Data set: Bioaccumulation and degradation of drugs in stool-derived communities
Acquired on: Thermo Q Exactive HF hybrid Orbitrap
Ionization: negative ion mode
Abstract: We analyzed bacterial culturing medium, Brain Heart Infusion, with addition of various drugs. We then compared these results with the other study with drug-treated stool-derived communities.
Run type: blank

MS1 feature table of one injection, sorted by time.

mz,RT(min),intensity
308.8640,1.79,4.1e4
329.0258,1.79,2.8e4
164.0347,1.79,2.7e4
199.0020,1.79,2.5e4
391.0234,1.79,2.4e4
341.0257,1.79,2.2e4
307.8561,1.79,4.5e4
338.8405,1.79,3.9e4
235.9085,1.79,2.7e4
361.0120,1.79,2.7e4
383.0345,1.79,2.6e4
451.0398,1.79,2.6e4
235.0197,1.79,2.4e4
94.9797,1.80,7.6e4
285.1263,1.80,5.0e4
390.8377,1.80,4.5e4
454.8290,1.80,3.2e4
281.0054,1.80,3.0e4
425.0253,1.80,2.9e4
244.9854,1.80,2.7e4
152.0347,1.80,2.5e4
295.0410,1.80,2.4e4
294.8306,1.80,2.4e4
433.0488,1.80,2.3e4
91.0184,1.80,8.7e4
109.0100,1.80,6.5e4
190.9767,1.80,5.5e4
267.0260,1.80,2.9e4
146.0246,1.80,2.8e4
449.0437,1.80,2.4e4
333.0016,1.80,2.1e4
203.1596,1.81,1.7e5
88.0079,1.81,3.3e4
313.0119,1.81,3.2e4
335.8621,1.81,2.7e4
190.0506,1.81,2.5e4
157.0502,1.81,2.4e4
90.9995,1.81,2.2e4
411.0287,1.81,2.2e4
187.0608,1.82,8.6e4
385.8448,1.82,5.4e4
173.1039,1.82,4.1e4
375.0280,1.82,3.0e4
264.9918,1.82,2.5e4
94.9959,1.82,2.4e4
242.9071,1.82,4.4e4
289.8855,1.82,3.2e4
98.9060,1.82,2.9e4
74.0238,1.82,2.8e4
92.0246,1.82,2.6e4
102.9327,1.82,2.5e4
299.0325,1.82,2.5e4
417.0190,1.82,2.1e4
145.0075,1.82,2.6e4
154.0140,1.82,2.6e4
409.0502,1.82,2.4e4
126.0302,1.82,2.1e4
107.0121,1.83,3.4e4
250.8842,1.83,2.6e4
185.0025,1.83,2.3e4
433.0319,1.83,2.3e4
349.0306,1.83,2.1e4
387.8425,1.83,7.0e4
109.0099,1.83,4.4e4
143.0343,1.83,3.1e4
176.0382,1.83,2.7e4
353.8491,1.83,2.1e4
433.0484,1.83,2.1e4
248.9991,1.83,2.0e4
157.0694,1.84,3.0e4
401.0420,1.84,2.9e4
181.0114,1.84,2.3e4
256.9207,1.84,2.1e4
338.8593,1.84,6.2e4
137.9905,1.84,4.3e4
379.0402,1.84,2.7e4
187.9284,1.84,2.6e4
463.0228,1.84,2.6e4
109.0287,1.84,2.4e4
417.0376,1.84,2.1e4
238.9149,1.85,3.9e4
229.0096,1.85,2.8e4
85.0035,1.85,2.3e4
411.0463,1.85,2.2e4
116.9301,1.85,2.1e4
128.0093,1.85,8.4e4
486.7664,1.85,6.6e4
150.9151,1.85,3.3e4
187.0417,1.85,2.9e4
130.1148,1.85,2.8e4
269.0420,1.85,2.6e4
297.0190,1.85,2.6e4
196.0224,1.85,2.5e4
250.9416,1.85,2.4e4
275.8800,1.85,2.3e4
74.0238,1.85,2.3e4
162.0483,1.85,6.5e4
193.0089,1.85,3.5e4
317.0233,1.85,3.4e4
199.0019,1.85,2.8e4
